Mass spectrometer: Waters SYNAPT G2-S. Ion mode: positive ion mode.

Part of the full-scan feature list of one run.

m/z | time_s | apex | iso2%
460.478 | 20 | 4.9e2 | -
143.037 | 21 | 5.8e2 | -
762.218 | 26 | 9.7e2 | -
278.952 | 28 | 5.4e2 | -
262.980 | 29 | 5.1e2 | -
780.157 | 30 | 9.2e2 | -
613.187 | 30 | 4.9e2 | -
782.145 | 32 | 5.8e2 | -
537.165 | 34 | 6.6e2 | -
219.138 | 35 | 2.4e3 | -
237.149 | 35 | 2.2e3 | -
836.237 | 35 | 1.0e3 | -
762.229 | 35 | 6.9e2 | -
133.064 | 35 | 6.5e2 | -
415.036 | 35 | 5.7e2 | -
179.143 | 37 | 1.7e3 | -
158.097 | 37 | 1.6e3 | -
363.217 | 37 | 1.5e3 | -
299.055 | 37 | 1.4e3 | -
200.107 | 37 | 1.3e3 | -
143.073 | 37 | 1.2e3 | -
293.139 | 37 | 9.6e2 | -
289.180 | 37 | 8.6e2 | -
181.049 | 37 | 7.7e2 | -
164.107 | 38 | 2.3e3 | -
127.039 | 38 | 1.6e3 | -
212.107 | 38 | 1.5e3 | -
197.060 | 38 | 9.5e2 | -
282.052 | 38 | 5.3e2 | -
125.096 | 39 | 2.3e3 | -
107.086 | 39 | 2.1e3 | -
139.112 | 39 | 1.4e3 | -
137.133 | 39 | 1.4e3 | -
315.050 | 39 | 1.1e3 | -
147.066 | 39 | 9.5e2 | -
180.138 | 39 | 5.9e2 | -
204.102 | 40 | 2.4e3 | -
249.147 | 40 | 2.0e3 | -
220.134 | 40 | 1.1e3 | -
263.129 | 40 | 1.0e3 | -
